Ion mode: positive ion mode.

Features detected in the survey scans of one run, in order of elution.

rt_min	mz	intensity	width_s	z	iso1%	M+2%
4.63	554.225	1.8e1	2	-	-	-
4.63	130.012	1.6e1	4	-	-	-
4.64	251.104	1.2e1	3	-	-	-
4.65	595.168	5.5e1	8	-	-	-
4.65	669.176	3.5e1	3	-	-	-
4.65	759.218	1.6e1	5	-	-	-
4.66	137.063	3.0e1	4	-	-	-
4.66	594.146	2.7e1	4	-	-	-
4.66	115.970	1.3e1	5	-	-	-
4.67	312.136	3.0e1	3	-	-	-
4.67	111.986	1.7e1	4	-	-	-
4.68	100.510	9.1e0	6	-	-	-
4.70	186.960	3.3e1	4	-	-	-
4.71	584.237	1.3e1	3	-	-	-
4.73	158.007	2.4e1	16	-	-	-
4.73	565.156	1.1e1	3	-	-	-
4.74	316.054	1.6e1	2	-	-	-
4.74	114.973	1.2e1	9	-	-	-
4.74	171.995	1.1e1	4	-	-	-
4.75	655.192	3.8e1	4	-	-	-
4.75	112.019	1.7e1	36	-	-	-
4.75	111.988	1.5e1	4	-	-	-
4.77	578.187	1.1e1	4	-	-	-
4.79	186.964	3.8e1	7	-	-	-
4.79	577.160	3.8e1	7	-	-	-
4.79	498.268	2.7e1	3	-	-	-
4.80	677.208	1.1e1	6	-	-	-
4.81	145.936	1.2e1	8	-	-	-
4.81	111.522	1.1e1	4	-	-	-
4.83	577.168	3.9e1	3	-	-	-
4.83	102.013	2.0e1	9	-	-	-
4.84	579.182	1.0e1	2	-	-	-
4.85	823.217	4.9e1	4	-	-	-
4.85	165.062	2.3e1	4	-	-	-
4.85	795.125	3.0e1	2	-	-	-
4.85	429.079	1.5e1	4	-	-	-
4.85	839.640	9.6e0	4	-	-	-
4.86	839.172	2.7e1	3	-	-	-
4.86	812.676	2.4e1	3	2	125	-
4.86	1624.381	1.5e1	4	1	140	-
4.87	1596.347	2.5e1	2	-	-	-
4.88	413.072	3.2e1	3	2	53	-
4.88	770.209	2.6e1	4	-	-	-
4.89	793.220	4.6e1	4	-	-	-
4.89	624.290	2.8e1	5	-	-	-
4.89	797.677	2.7e1	5	-	-	-
4.89	1594.350	2.7e1	2	-	-	-
4.89	414.077	1.5e1	3	-	-	-
4.90	769.202	1.5e1	2	-	-	-
4.90	182.979	1.1e1	4	-	-	-
4.91	577.157	5.3e1	4	1	29	-
4.91	100.509	1.0e1	4	-	-	-
4.94	139.028	1.0e1	4	-	-	-
4.94	789.146	1.0e1	4	-	-	-
4.95	128.956	5.1e1	19	-	-	-
4.95	207.068	3.6e1	3	-	-	-
4.96	578.181	1.5e1	5	-	-	-
4.96	580.174	1.0e1	4	-	-	-
4.96	624.289	1.5e1	6	-	-	-
4.98	111.988	1.9e1	10	-	-	-
4.99	347.088	1.9e1	2	-	-	-
5.00	158.008	2.4e1	8	-	-	-
5.00	169.979	1.1e1	4	-	-	-
5.01	117.937	9.5e0	6	-	-	-
5.01	595.177	4.3e1	16	-	-	-
5.01	141.964	3.5e1	14	-	-	-
5.02	578.170	1.9e1	4	-	-	-
5.02	189.097	1.7e1	2	-	-	-
5.04	539.191	1.3e1	2	-	-	-
5.06	655.199	3.7e1	2	-	-	-
5.07	595.170	3.4e1	4	-	-	-
5.07	115.968	1.9e1	11	-	-	-
5.07	112.017	2.1e1	15	-	-	-
5.08	172.002	1.1e1	6	-	-	-
5.09	186.960	3.5e1	7	-	-	-
5.09	509.139	2.7e1	3	-	-	-
5.10	478.113	1.8e1	2	-	-	-
5.11	163.062	1.7e1	4	-	-	-
5.11	145.932	1.5e1	4	-	-	-
5.11	169.979	1.0e1	4	-	-	-
5.12	143.966	1.3e1	10	-	-	-
5.12	551.197	1.5e1	3	-	-	-
5.12	130.008	1.2e1	4	-	-	-
5.12	112.960	1.2e1	4	-	-	-
5.12	177.060	1.1e1	5	-	-	-
5.12	149.956	1.0e1	5	-	-	-
5.13	569.197	5.2e1	3	-	-	-
5.14	186.962	3.5e1	4	-	-	-
5.14	100.508	1.0e1	6	-	-	-
5.16	393.208	1.6e1	4	-	-	-
5.16	169.986	1.2e1	8	-	-	-
5.18	128.953	4.1e1	7	-	-	-
5.18	115.967	1.4e1	7	-	-	-
5.18	114.974	1.3e1	10	-	-	-
5.21	503.190	1.7e1	4	-	-	-
5.22	158.008	2.8e1	12	-	-	-
5.22	154.993	1.4e1	4	-	-	-
5.23	209.160	2.7e1	4	-	-	-
5.23	550.249	1.3e1	7	-	-	-
5.23	128.956	4.9e1	8	-	-	-
5.26	130.011	1.0e1	5	-	-	-
5.27	102.014	1.1e1	14	-	-	-
5.28	149.028	1.2e1	4	-	-	-
5.29	633.090	2.1e1	5	-	-	-
5.29	1284.742	1.6e1	2	-	-	-
5.29	1042.202	1.6e1	3	-	-	-
5.29	757.217	3.3e1	3	-	-	-
5.29	829.190	2.1e1	5	1	43	-
5.29	143.047	1.1e1	5	-	-	-
5.29	831.213	9.1e0	5	-	-	-
5.30	593.071	1.8e1	4	-	-	-
5.31	100.511	1.7e1	4	-	-	-
5.31	145.931	1.1e1	3	-	-	-
5.31	1007.239	1.1e1	4	-	-	-
5.31	172.004	1.0e1	4	-	-	-
5.33	508.121	2.7e1	5	-	-	-
5.33	112.962	1.4e1	13	-	-	-
5.34	115.967	1.4e1	6	-	-	-
5.35	948.467	1.1e1	3	-	-	-
5.36	128.954	5.1e1	7	-	-	-
5.36	158.004	2.2e1	10	-	-	-
5.36	156.973	1.5e1	5	-	-	-
5.40	130.010	1.5e1	6	-	-	-
5.40	835.270	1.2e1	3	-	-	-
5.40	159.969	1.2e1	6	-	-	-
5.41	172.000	1.3e1	6	-	-	-
5.43	520.242	4.4e1	7	-	-	-
5.45	111.986	2.3e1	6	-	-	-
5.45	115.969	1.8e1	8	-	-	-
5.45	130.012	9.6e0	4	-	-	-
5.46	154.992	1.5e1	4	-	-	-
5.47	659.211	3.7e1	3	-	-	-
5.47	720.228	1.8e1	4	-	-	-
5.47	491.125	1.7e1	2	-	-	-
5.50	158.007	2.7e1	9	-	-	-
5.52	516.158	2.9e1	4	-	-	-
5.52	169.984	1.8e1	3	-	-	-
5.52	177.065	1.4e1	3	-	-	-
5.52	156.975	1.1e1	4	-	-	-
5.53	714.218	2.7e1	3	-	-	-
5.53	722.217	1.6e1	3	-	-	-
5.53	102.018	1.2e1	9	-	-	-
5.54	671.212	2.8e1	3	-	-	-
5.54	110.020	1.8e1	19	-	-	-
5.54	761.216	1.5e1	4	-	-	-
5.54	114.975	1.0e1	3	-	-	-
5.56	111.986	2.5e1	9	-	-	-
5.56	715.202	2.5e1	4	1	41	-
5.56	158.011	2.6e1	6	-	-	-
5.56	557.172	1.9e1	3	-	-	-
5.56	835.278	1.8e1	3	-	-	-
5.58	115.968	1.6e1	4	-	-	-
5.61	130.973	5.3e1	4	1	12	-
5.62	141.966	3.9e1	12	-	-	-
5.63	468.248	3.5e1	4	-	-	-
5.64	169.988	1.3e1	7	-	-	-
5.64	154.998	1.1e1	5	-	-	-
5.64	117.938	1.0e1	8	-	-	-
5.65	102.014	1.5e1	12	-	-	-
5.68	143.964	1.1e1	6	-	-	-
5.70	112.961	1.3e1	5	-	-	-
5.70	139.991	1.0e1	6	-	-	-
5.70	285.179	9.1e0	5	-	-	-
5.71	568.184	1.6e1	3	-	-	-
5.71	757.226	9.8e0	4	-	-	-
5.72	186.962	3.9e1	24	-	-	-
5.72	145.938	1.5e1	6	-	-	-
5.72	579.144	3.8e1	4	-	-	-
5.73	130.969	4.9e1	5	-	-	-
5.73	111.521	9.1e0	17	-	-	-
5.74	771.219	4.5e1	3	1	52	-
5.75	771.235	4.5e1	5	-	-	-
5.77	169.979	1.3e1	7	-	-	-
5.78	331.087	4.6e1	5	-	-	-
5.78	493.151	1.7e1	4	-	-	-
5.79	115.966	1.9e1	11	-	-	-
5.80	102.016	1.1e1	4	-	-	-
5.80	139.996	1.0e1	5	-	-	-
5.81	580.150	2.7e1	3	-	-	-
5.83	719.223	2.2e1	3	-	-	-
5.83	110.022	1.8e1	14	-	-	-
5.83	754.253	1.7e1	3	-	-	-
5.84	154.994	1.8e1	8	-	-	-
5.84	111.991	1.8e1	5	-	-	-
5.86	145.932	1.4e1	7	-	-	-
5.86	143.960	1.2e1	7	-	-	-
5.87	141.962	3.6e1	7	-	-	-
5.89	171.995	1.4e1	3	-	-	-
5.90	112.019	2.6e1	17	-	-	-
5.90	169.982	1.4e1	4	-	-	-
5.91	121.028	1.8e1	3	-	-	-
5.91	100.509	1.5e1	6	-	-	-
5.91	139.990	1.0e1	4	-	-	-
5.93	689.212	1.5e1	4	-	-	-
5.93	112.965	9.3e0	5	-	-	-
5.94	186.962	4.1e1	13	-	-	-
5.94	1470.084	1.3e1	4	-	-	-
5.95	128.956	5.5e1	29	-	-	-
5.97	130.012	1.7e1	8	-	-	-
5.98	156.970	1.7e1	4	-	-	-
5.98	741.215	1.0e1	4	-	-	-
6.00	211.138	4.2e1	3	-	-	-
6.00	110.021	2.1e1	7	-	-	-
6.00	171.996	1.1e1	8	-	-	-
6.02	111.990	1.5e1	6	-	-	-
6.05	700.204	3.1e1	3	-	-	-
6.05	631.175	2.3e1	3	-	-	-
6.05	102.016	1.4e1	11	-	-	-
6.05	126.965	1.0e1	7	-	-	-
6.05	139.991	1.3e1	5	-	-	-
6.06	112.960	1.4e1	7	-	-	-
6.07	776.227	1.4e1	3	-	-	-
6.08	659.206	3.1e1	5	-	-	-
6.08	1209.371	1.1e1	5	-	-	-
6.11	169.986	1.4e1	4	-	-	-
6.11	690.212	2.3e1	6	-	-	-
6.11	241.895	1.1e1	5	-	-	-
6.12	100.510	1.3e1	15	-	-	-
6.13	110.023	1.6e1	5	-	-	-
6.14	156.971	1.5e1	4	-	-	-
6.17	186.965	4.4e1	5	-	-	-
6.17	172.001	1.3e1	3	-	-	-
6.20	141.964	3.7e1	22	-	-	-
6.20	111.988	2.3e1	8	-	-	-
6.20	115.970	1.8e1	5	-	-	-
6.21	154.998	1.6e1	12	-	-	-
6.22	111.524	9.9e0	14	-	-	-
6.23	112.019	2.6e1	11	-	-	-
6.23	139.994	1.6e1	4	-	-	-
6.24	557.172	3.7e1	2	-	-	-
6.24	643.167	1.6e1	3	-	-	-
6.24	112.966	1.3e1	5	-	-	-
6.25	111.984	2.2e1	7	-	-	-
6.25	115.079	9.1e0	3	-	-	-
6.27	114.974	1.1e1	13	-	-	-
6.28	171.998	1.5e1	11	-	-	-
6.28	143.967	1.1e1	6	-	-	-
6.29	156.970	1.3e1	6	-	-	-
6.30	158.008	2.8e1	18	-	-	-
6.30	689.204	2.2e1	5	-	-	-
6.31	139.990	1.3e1	6	-	-	-
6.32	430.138	5.0e1	3	-	-	-
6.32	111.987	2.1e1	6	-	-	-
6.32	714.301	1.4e1	3	-	-	-
6.33	481.323	2.7e1	4	-	-	-
6.33	179.151	2.3e1	4	-	-	-
6.33	613.172	3.1e1	3	-	-	-
6.35	669.193	3.5e1	3	-	-	-
6.35	111.989	1.8e1	6	-	-	-
6.35	184.992	9.3e0	4	-	-	-
6.36	186.964	4.6e1	9	-	-	-
6.38	114.974	1.1e1	13	-	-	-
6.38	143.964	1.0e1	4	-	-	-
6.38	111.525	9.9e0	4	-	-	-
6.38	172.004	1.2e1	4	-	-	-
6.39	186.961	4.0e1	10	-	-	-
6.40	778.242	3.9e1	2	-	-	-
6.40	547.299	3.3e1	4	-	-	-
6.41	556.169	3.4e1	3	-	-	-
6.41	802.228	2.7e1	4	-	-	-
6.41	177.060	2.0e1	3	-	-	-
6.41	825.310	1.7e1	2	-	-	-
6.41	156.966	1.3e1	6	-	-	-
6.44	158.004	2.7e1	5	-	-	-
6.45	195.141	1.5e1	4	-	-	-
6.48	128.954	5.3e1	13	-	-	-
6.48	169.979	1.7e1	5	-	-	-
6.48	130.013	1.6e1	5	-	-	-
6.48	143.967	1.1e1	9	-	-	-
6.48	117.964	9.6e0	8	-	-	-
6.49	241.892	1.2e1	5	-	-	-
6.49	115.968	1.7e1	7	-	-	-
6.50	236.948	1.1e1	6	-	-	-
6.51	159.969	1.4e1	4	-	-	-
6.51	405.122	1.1e1	4	-	-	-
6.51	114.978	1.0e1	5	-	-	-
6.52	145.930	1.3e1	5	-	-	-
6.53	112.962	1.3e1	9	-	-	-
6.54	100.509	1.5e1	10	-	-	-
6.56	102.016	1.5e1	5	-	-	-
6.57	154.998	1.5e1	11	-	-	-
6.60	158.008	2.6e1	9	-	-	-
6.60	241.896	1.2e1	4	-	-	-
6.61	169.986	1.9e1	13	-	-	-
6.61	154.992	1.8e1	14	-	-	-
6.61	236.942	1.1e1	3	-	-	-
6.62	258.892	1.1e1	4	-	-	-
6.62	111.521	9.1e0	6	-	-	-
6.64	159.970	2.2e1	6	-	-	-
6.64	102.019	1.6e1	3	-	-	-
6.65	171.998	2.2e1	10	-	-	-
6.65	156.973	1.3e1	4	-	-	-
6.66	110.020	2.8e1	40	-	-	-
6.67	186.961	4.6e1	14	-	-	-
6.68	111.988	1.8e1	2	-	-	-
6.68	117.966	1.1e1	9	-	-	-
6.69	141.964	4.5e1	15	-	-	-
6.69	115.969	1.8e1	6	-	-	-
6.71	114.971	1.2e1	8	-	-	-
6.73	158.008	2.7e1	14	-	-	-
6.73	169.982	1.6e1	5	-	-	-
6.74	113.017	9.1e0	2	-	-	-
6.78	112.962	2.1e1	6	-	-	-
6.78	156.975	1.0e1	3	-	-	-
6.80	285.177	1.3e1	5	-	-	-
6.80	159.971	1.1e1	5	-	-	-
6.82	115.969	1.7e1	7	-	-	-
6.82	139.993	1.2e1	7	-	-	-
6.83	114.977	1.4e1	9	-	-	-
6.84	141.965	4.5e1	6	-	-	-
6.84	111.986	2.7e1	7	-	-	-
6.84	236.943	9.1e0	4	-	-	-
6.85	102.016	1.6e1	11	-	-	-
6.86	154.999	1.5e1	4	-	-	-
6.88	154.994	2.2e1	12	-	-	-
6.90	130.012	1.8e1	21	-	-	-
6.92	156.977	1.5e1	6	-	-	-
6.92	143.965	1.1e1	6	-	-	-
6.93	139.990	1.1e1	8	-	-	-
6.94	100.510	1.8e1	3	-	-	-
6.94	115.966	1.7e1	5	-	-	-
6.96	184.996	1.3e1	5	-	-	-
6.98	158.007	2.8e1	18	-	-	-
6.98	111.990	2.5e1	11	-	-	-
6.98	112.962	1.6e1	5	-	-	-
6.99	558.167	9.9e0	4	-	-	-
7.01	631.155	1.2e1	4	-	-	-
7.02	557.181	2.6e1	4	-	-	-
7.03	497.159	3.6e1	5	-	-	-
7.04	156.968	1.0e1	10	-	-	-
7.04	111.524	9.3e0	5	-	-	-
7.05	186.962	4.7e1	16	-	-	-
7.07	111.986	2.7e1	10	-	-	-
7.09	115.968	2.0e1	9	-	-	-
7.09	241.890	1.0e1	4	-	-	-
7.10	143.963	1.1e1	3	-	-	-
7.12	139.988	1.5e1	6	-	-	-
7.14	169.983	1.3e1	14	-	-	-
7.15	360.284	4.6e1	4	-	-	-
7.15	679.451	2.2e1	3	-	-	-
7.15	159.118	2.7e1	4	-	-	-
7.15	167.147	1.4e1	4	-	-	-
7.16	177.137	2.8e1	3	-	-	-
7.16	311.228	2.0e1	3	-	-	-
7.16	621.449	1.4e1	3	-	-	-
7.17	365.146	4.8e1	4	-	-	-
7.17	715.389	4.5e1	3	-	-	-
7.17	307.093	4.3e1	4	-	-	-
7.17	235.175	2.5e1	5	1	23	-
7.17	135.121	2.4e1	5	-	-	-
7.17	171.108	1.8e1	3	-	-	-
7.17	692.383	1.8e1	4	-	-	-
7.17	424.159	1.4e1	3	-	-	-
7.17	182.974	1.0e1	4	-	-	-
7.17	150.137	1.0e1	5	-	-	-
7.18	367.190	3.1e1	4	-	-	-
7.18	375.300	9.9e0	4	-	-	-
7.20	114.974	1.1e1	7	-	-	-
7.20	145.933	1.6e1	14	-	-	-
7.21	186.961	4.5e1	2	-	-	-
7.21	497.157	4.1e1	4	-	-	-
7.21	169.979	1.6e1	5	-	-	-
7.21	111.526	1.4e1	3	-	-	-
7.21	184.995	1.1e1	4	-	-	-
7.23	172.001	1.7e1	4	-	-	-
7.23	675.229	1.2e1	5	-	-	-
7.23	143.965	1.1e1	12	-	-	-
7.23	258.889	9.6e0	4	-	-	-
7.24	141.966	4.0e1	4	-	-	-
7.24	112.019	3.6e1	55	-	-	-
7.26	616.296	1.3e1	5	-	-	-
7.27	130.010	1.3e1	5	-	-	-
7.28	141.963	4.4e1	27	-	-	-
7.28	156.975	2.0e1	8	-	-	-
7.28	616.284	1.3e1	5	-	-	-
7.28	114.978	1.0e1	8	-	-	-
7.29	111.989	2.6e1	7	-	-	-
7.30	186.959	4.7e1	4	-	-	-
7.31	112.961	1.6e1	4	-	-	-
7.31	158.006	3.2e1	16	-	-	-
7.32	115.969	2.2e1	30	-	-	-
7.33	139.992	1.5e1	5	-	-	-
7.34	186.964	4.2e1	3	-	-	-
7.34	117.967	1.2e1	6	-	-	-
7.35	331.088	1.0e1	4	-	-	-
7.35	303.881	9.1e0	6	-	-	-
7.36	159.971	1.7e1	4	-	-	-
7.36	130.014	1.2e1	7	-	-	-
7.37	182.993	1.6e1	5	-	-	-
7.37	114.971	1.1e1	3	-	-	-
7.37	113.020	9.1e0	6	-	-	-
7.39	141.003	1.0e1	4	-	-	-
7.41	145.930	9.9e0	6	-	-	-
7.42	112.520	9.1e0	10	-	-	-
7.43	112.963	1.9e1	4	-	-	-
7.43	127.042	1.3e1	3	-	-	-
7.45	137.992	9.4e0	3	-	-	-
7.46	186.965	4.9e1	8	-	-	-
7.46	154.994	1.9e1	8	-	-	-
7.48	159.969	1.7e1	8	-	-	-
